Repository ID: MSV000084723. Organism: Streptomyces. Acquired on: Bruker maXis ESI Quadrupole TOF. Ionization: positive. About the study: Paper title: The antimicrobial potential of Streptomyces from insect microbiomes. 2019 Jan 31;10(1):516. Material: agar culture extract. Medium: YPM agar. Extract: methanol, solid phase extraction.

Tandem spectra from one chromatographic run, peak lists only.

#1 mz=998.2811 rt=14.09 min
Product m/z	RelativeIntensity
429.088	25
371.100	20
357.067	16
356.070	30
355.069	100
342.017	14
341.017	47
281.051	36
266.999	18
223.064	11

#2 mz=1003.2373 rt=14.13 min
Product m/z	RelativeIntensity
1003.241	100
429.088	19
371.100	15
357.068	23
356.070	30
355.069	83
342.017	16
341.017	45
281.051	32
266.999	18

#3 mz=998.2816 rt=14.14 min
Product m/z	RelativeIntensity
430.089	9
429.088	22
371.100	16
357.067	14
356.070	28
355.070	100
342.017	11
341.018	42
281.052	31
266.999	19

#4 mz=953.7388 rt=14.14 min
Product m/z	RelativeIntensity
953.744	100
951.870	2
529.427	2
446.334	1
311.313	3
298.298	1
297.297	2
278.148	1
226.953	2
179.002	1

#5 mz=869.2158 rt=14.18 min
Product m/z	RelativeIntensity
869.220	100
357.068	16
356.070	18
355.069	43
343.015	6
342.018	7
341.018	16
281.051	18
266.999	11
237.080	20

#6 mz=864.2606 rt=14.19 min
Product m/z	RelativeIntensity
429.087	14
371.100	10
357.067	15
356.070	28
355.069	100
342.018	11
341.017	35
281.051	33
266.999	22
237.080	44

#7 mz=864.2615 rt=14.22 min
Product m/z	RelativeIntensity
429.087	13
371.100	10
357.067	14
356.070	25
355.069	100
342.017	10
341.017	34
281.051	34
266.999	19
237.080	45

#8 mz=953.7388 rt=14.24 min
Product m/z	RelativeIntensity
953.743	100
949.812	2
530.432	1
529.425	2
431.287	1
297.298	3
267.038	1
226.951	2
200.953	2
193.053	2

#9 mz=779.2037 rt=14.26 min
Product m/z	RelativeIntensity
779.207	100
357.067	15
356.070	23
355.069	43
343.016	8
342.018	10
341.017	19
281.051	17
266.999	15
223.065	8

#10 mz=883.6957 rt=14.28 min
Product m/z	RelativeIntensity
883.701	100
881.702	37
779.213	3
237.080	8
226.953	4
200.955	4
158.965	4

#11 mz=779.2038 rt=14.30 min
Product m/z	RelativeIntensity
779.207	100
357.067	15
356.070	20
355.069	40
343.015	7
342.018	9
341.018	17
282.052	6
281.051	18
266.999	14

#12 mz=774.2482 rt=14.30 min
Product m/z	RelativeIntensity
429.087	12
371.100	10
357.067	14
356.070	24
355.069	100
342.018	11
341.017	42
281.051	39
266.999	31
223.064	12

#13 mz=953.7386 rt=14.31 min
Product m/z	RelativeIntensity
953.742	100
530.428	1
311.314	2
297.295	4
237.080	1
226.952	1
200.953	2
193.054	2
179.002	1
158.967	2

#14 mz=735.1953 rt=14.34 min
Product m/z	RelativeIntensity
735.198	74
311.098	4
239.077	22
238.081	31
237.080	100
207.069	6
163.062	5

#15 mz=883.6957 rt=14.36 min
Product m/z	RelativeIntensity
883.700	100
881.701	43
783.687	4
771.662	3
237.080	9
226.954	5
200.953	4

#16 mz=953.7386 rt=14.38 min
Product m/z	RelativeIntensity
953.743	100
529.425	2
445.336	1
371.314	1
311.313	2
298.299	1
297.297	3
226.952	2
200.953	1
179.004	1

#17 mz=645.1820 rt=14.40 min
Product m/z	RelativeIntensity
645.185	77
240.079	5
239.078	28
238.081	38
237.080	100
207.070	6

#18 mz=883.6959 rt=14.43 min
Product m/z	RelativeIntensity
883.700	100
881.703	38
237.079	5
226.953	4
200.953	4
158.968	2

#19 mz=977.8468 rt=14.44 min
Product m/z	RelativeIntensity
977.852	100
939.861	2
938.861	3
937.858	6
226.952	2
200.954	2
158.966	2

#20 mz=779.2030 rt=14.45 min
Product m/z	RelativeIntensity
779.207	100
429.089	9
357.068	26
356.070	23
355.070	48
342.016	14
341.018	24
282.051	10
281.052	31
266.999	29

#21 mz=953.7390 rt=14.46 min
Product m/z	RelativeIntensity
953.743	100
949.830	1
530.428	3
446.331	1
312.317	2
311.315	2
297.297	3
226.952	2
193.054	1
158.967	2

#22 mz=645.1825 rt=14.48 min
Product m/z	RelativeIntensity
645.184	71
313.095	4
312.095	4
311.098	4
239.077	25
238.081	34
237.079	100
207.069	5
207.032	4
200.955	4

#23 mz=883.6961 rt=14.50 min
Product m/z	RelativeIntensity
883.700	100
881.705	46
771.672	3
478.880	3
238.080	3
237.080	7
226.952	5
200.954	5
158.967	5

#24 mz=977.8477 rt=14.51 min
Product m/z	RelativeIntensity
977.852	100
939.860	2
938.866	3
937.859	3
504.884	1
200.955	2
179.003	1

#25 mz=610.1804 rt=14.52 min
Product m/z	RelativeIntensity
400.983	22
357.068	17
356.069	35
355.069	100
281.051	51
267.999	16
266.999	62
221.085	54
200.953	12
147.068	20

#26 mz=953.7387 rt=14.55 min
Product m/z	RelativeIntensity
953.742	100
531.428	1
530.428	2
529.426	3
446.337	2
445.335	2
381.388	1
311.313	2
297.297	2
226.952	3

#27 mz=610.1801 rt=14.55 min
Product m/z	RelativeIntensity
400.983	24
357.068	20
356.070	30
355.069	100
281.051	51
267.999	14
267.000	66
221.085	57
200.954	13
147.068	13

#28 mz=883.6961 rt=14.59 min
Product m/z	RelativeIntensity
883.700	100
881.704	39
783.684	3
546.866	3
478.881	4
237.082	7
226.952	5
200.954	4

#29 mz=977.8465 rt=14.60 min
Product m/z	RelativeIntensity
977.853	100
940.870	2
939.868	2
938.863	2
937.864	2
226.950	2
200.952	2
158.964	2

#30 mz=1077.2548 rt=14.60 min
Product m/z	RelativeIntensity
1077.261	64
429.088	33
371.100	23
357.067	20
356.070	35
355.069	100
342.018	15
341.017	38
281.051	32
266.999	14

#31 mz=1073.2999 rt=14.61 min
Product m/z	RelativeIntensity
429.088	28
371.100	24
357.067	21
356.070	32
355.069	100
342.017	12
341.017	40
282.051	11
281.051	32
266.999	17

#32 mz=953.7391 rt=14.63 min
Product m/z	RelativeIntensity
953.744	100
529.428	3
445.335	1
381.387	1
311.312	2
298.301	2
297.298	3
277.147	1
200.954	2
193.054	2

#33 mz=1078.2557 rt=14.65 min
Product m/z	RelativeIntensity
1078.262	71
430.089	17
429.087	27
371.100	25
357.067	37
356.069	46
355.069	100
341.017	43
281.051	37
267.000	18

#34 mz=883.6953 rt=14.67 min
Product m/z	RelativeIntensity
883.700	100
881.704	49
783.688	5
478.878	3
237.079	6
226.951	3
200.954	5

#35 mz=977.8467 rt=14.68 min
Product m/z	RelativeIntensity
977.852	100
940.858	2
939.868	2
938.862	5
937.856	3
504.875	1
436.890	2
226.952	5
200.953	2

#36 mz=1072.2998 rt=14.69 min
Product m/z	RelativeIntensity
429.088	25
371.101	23
357.068	20
356.070	32
355.070	100
342.018	12
341.017	41
281.051	34
267.000	16
207.034	11

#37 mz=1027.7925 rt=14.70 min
Product m/z	RelativeIntensity
1027.798	100
1025.800	61
417.266	5
311.314	5
297.295	5
226.951	7
200.953	11
158.967	5

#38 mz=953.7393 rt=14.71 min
Product m/z	RelativeIntensity
953.745	100
950.822	2
530.431	2
529.427	2
445.334	2
432.284	2
311.312	3
297.297	6
226.952	2
193.054	2

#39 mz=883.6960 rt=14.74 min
Product m/z	RelativeIntensity
883.700	100
881.703	37
783.686	4
614.851	2
478.883	4
336.929	3
237.080	3

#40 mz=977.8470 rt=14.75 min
Product m/z	RelativeIntensity
977.852	100
939.866	3
938.865	2
937.858	2
281.050	1
226.953	2
200.951	4
164.986	2

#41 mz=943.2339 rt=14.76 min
Product m/z	RelativeIntensity
943.240	100
429.088	13
357.068	21
356.070	29
355.070	60
342.018	15
341.017	35
281.051	25
266.999	18
237.080	36

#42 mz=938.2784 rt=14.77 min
Product m/z	RelativeIntensity
429.088	26
371.101	13
357.068	16
356.070	31
355.069	100
342.018	15
341.017	47
281.051	34
266.999	23
237.080	54

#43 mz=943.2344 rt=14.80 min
Product m/z	RelativeIntensity
943.238	100
429.088	11
357.067	19
356.070	28
355.069	60
342.017	15
341.017	33
281.051	23
266.999	15
237.080	36

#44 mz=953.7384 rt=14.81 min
Product m/z	RelativeIntensity
953.742	100
950.228	3
949.234	5
948.236	5
531.430	2
529.427	2
445.336	2
297.298	3
237.080	4
200.953	4

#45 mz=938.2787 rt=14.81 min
Product m/z	RelativeIntensity
429.087	23
371.100	12
357.068	16
356.070	31
355.069	100
342.018	15
341.017	44
281.051	35
266.999	20
237.080	47

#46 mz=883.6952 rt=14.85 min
Product m/z	RelativeIntensity
883.699	100
881.703	40
783.687	3
478.880	2
355.069	2
281.051	4
238.080	4
237.081	6
226.952	6
200.954	9

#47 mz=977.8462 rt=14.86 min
Product m/z	RelativeIntensity
977.852	100
939.861	1
938.859	4
937.858	2
226.952	2
200.955	3
158.966	2

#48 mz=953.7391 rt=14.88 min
Product m/z	RelativeIntensity
953.743	100
529.429	1
315.308	2
311.313	3
297.298	3
277.148	2
237.081	2
226.952	2
200.953	1
179.005	1

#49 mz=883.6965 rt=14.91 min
Product m/z	RelativeIntensity
883.701	100
881.704	38
783.680	4
478.879	3
239.077	3
238.080	3
237.080	8
226.953	4
200.954	4
158.966	2

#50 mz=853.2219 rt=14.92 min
Product m/z	RelativeIntensity
853.225	100
371.101	8
357.068	21
356.070	24
355.070	57
343.015	12
342.018	13
341.018	28
281.051	24
266.999	19

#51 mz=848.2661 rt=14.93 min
Product m/z	RelativeIntensity
429.088	16
371.100	13
357.067	16
356.070	31
355.069	100
342.018	13
341.018	43
281.051	35
266.999	25
223.065	12

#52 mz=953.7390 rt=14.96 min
Product m/z	RelativeIntensity
953.744	100
949.810	2
445.338	2
311.313	1
298.299	1
297.297	3
237.081	2
226.952	1
200.955	3
179.003	1

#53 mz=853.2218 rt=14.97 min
Product m/z	RelativeIntensity
853.224	100
357.068	24
356.071	26
355.069	62
343.015	11
342.018	12
341.018	28
282.051	9
281.051	19
266.999	19

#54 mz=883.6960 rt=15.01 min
Product m/z	RelativeIntensity
883.701	100
881.705	53
811.215	4
783.688	4
239.077	4
237.081	7
226.953	7
200.954	6

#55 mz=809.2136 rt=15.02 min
Product m/z	RelativeIntensity
809.219	54
312.099	3
311.098	6
239.078	19
238.081	29
237.080	100
207.069	5

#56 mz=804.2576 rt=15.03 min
Product m/z	RelativeIntensity
311.098	8
239.078	9
238.081	20
237.080	100
207.070	4
163.063	3

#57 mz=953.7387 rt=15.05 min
Product m/z	RelativeIntensity
953.744	100
530.430	1
446.336	2
312.316	1
311.314	3
297.297	2
226.950	2
200.953	1
193.053	1
179.002	2

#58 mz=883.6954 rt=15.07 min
Product m/z	RelativeIntensity
883.701	100
881.704	42
783.682	4
237.079	9
226.952	4
200.954	3

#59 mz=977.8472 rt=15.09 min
Product m/z	RelativeIntensity
977.851	100
939.861	2
938.858	4
937.861	2
341.016	3
281.051	3
226.952	3
221.087	2
200.953	3
179.002	2

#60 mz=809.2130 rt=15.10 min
Product m/z	RelativeIntensity
809.216	56
312.099	4
311.097	7
240.078	4
239.077	19
238.081	38
237.080	100
207.070	5

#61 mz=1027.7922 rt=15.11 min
Product m/z	RelativeIntensity
1027.798	100
1025.801	48
1023.856	3
226.952	7
200.953	7

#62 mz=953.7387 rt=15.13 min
Product m/z	RelativeIntensity
953.744	100
949.834	1
529.428	3
445.332	2
431.282	2
311.312	2
297.299	2
267.036	2
237.080	2
179.001	2

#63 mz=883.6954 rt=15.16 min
Product m/z	RelativeIntensity
883.701	100
881.706	32
783.684	4
546.867	3
237.080	3
226.951	4
200.954	5

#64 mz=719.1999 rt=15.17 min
Product m/z	RelativeIntensity
719.203	55
311.096	4
239.077	22
238.080	31
237.080	100
221.084	3
207.069	7

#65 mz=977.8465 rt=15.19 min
Product m/z	RelativeIntensity
977.852	100
429.088	5
415.036	5
355.069	11
342.019	4
341.019	13
282.052	6
281.051	15
221.086	12
207.034	5

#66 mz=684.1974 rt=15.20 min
Product m/z	RelativeIntensity
429.088	26
359.027	13
355.069	34
343.016	14
342.017	29
341.017	100
281.051	24
266.999	21
221.085	34
207.033	26

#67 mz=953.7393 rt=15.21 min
Product m/z	RelativeIntensity
953.743	100
950.820	1
697.609	1
530.431	2
529.427	1
297.296	3
226.954	1
200.952	2
193.055	2
178.999	1

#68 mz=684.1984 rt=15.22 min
Product m/z	RelativeIntensity
429.087	26
355.069	40
343.016	15
342.018	26
341.018	100
281.051	17
267.000	15
221.085	37
207.033	24
147.068	16

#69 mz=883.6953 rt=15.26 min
Product m/z	RelativeIntensity
883.701	100
881.702	42
546.869	4
519.390	3
237.079	8
226.951	6
200.953	5

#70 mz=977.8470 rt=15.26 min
Product m/z	RelativeIntensity
977.853	100
429.088	14
415.035	11
356.068	9
355.070	26
341.019	19
282.052	8
281.052	35
221.085	31
207.033	12

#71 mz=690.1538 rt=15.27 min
Product m/z	RelativeIntensity
690.157	100
431.083	7
356.072	8
352.914	9
343.015	17
342.017	15
341.018	20
221.084	10
216.942	11
207.033	8

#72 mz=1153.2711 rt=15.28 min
Product m/z	RelativeIntensity
1153.277	88
1151.278	100
431.086	18
429.088	32
371.099	25
357.069	33
356.069	36
355.069	80
341.017	35
281.051	31

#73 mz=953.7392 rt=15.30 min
Product m/z	RelativeIntensity
953.743	100
530.430	1
529.427	2
461.322	1
311.315	1
298.301	2
297.296	2
237.079	3
226.951	1
200.954	2

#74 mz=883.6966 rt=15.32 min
Product m/z	RelativeIntensity
883.702	100
881.704	35
783.688	4
239.079	3
237.081	3
226.953	3
200.952	3
163.062	3
158.966	3

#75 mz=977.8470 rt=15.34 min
Product m/z	RelativeIntensity
977.852	100
429.087	13
415.036	10
355.068	28
342.018	11
341.018	24
281.051	39
221.085	30
207.034	13
147.068	9

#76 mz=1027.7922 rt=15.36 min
Product m/z	RelativeIntensity
1027.799	100
1025.801	52
1023.874	3
297.296	4
226.954	6
200.955	5

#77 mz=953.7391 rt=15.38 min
Product m/z	RelativeIntensity
953.744	100
529.430	2
445.334	1
311.311	1
297.297	2
237.080	2
200.954	2
193.054	2
193.016	1
179.003	1

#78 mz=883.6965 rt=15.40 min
Product m/z	RelativeIntensity
883.701	100
881.703	48
783.689	3
237.082	9
226.951	3
200.953	5
158.968	3

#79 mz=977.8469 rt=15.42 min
Product m/z	RelativeIntensity
977.852	100
429.088	13
355.070	20
342.018	10
341.018	30
282.051	10
281.051	39
221.085	20
207.034	14
147.069	8

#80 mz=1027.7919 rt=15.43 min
Product m/z	RelativeIntensity
1027.800	100
1025.803	66
1022.863	5
603.487	4
311.308	4
226.953	12
200.953	5
158.966	5

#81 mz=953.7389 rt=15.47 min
Product m/z	RelativeIntensity
953.744	100
530.430	2
529.423	2
311.314	3
297.296	5
237.079	2
226.953	2
200.954	1
193.055	1
179.003	2

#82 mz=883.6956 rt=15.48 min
Product m/z	RelativeIntensity
883.701	100
881.704	44
783.686	5
546.865	3
239.077	4
237.079	9
226.952	5
200.953	4

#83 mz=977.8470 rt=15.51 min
Product m/z	RelativeIntensity
977.852	100
430.089	6
429.087	7
415.034	9
355.069	17
341.017	14
281.051	26
221.085	16
207.032	7
147.069	6

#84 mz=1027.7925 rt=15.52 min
Product m/z	RelativeIntensity
1027.799	100
1025.800	60
1023.856	4
1022.869	5
297.299	4
226.952	9
200.953	8
158.966	4
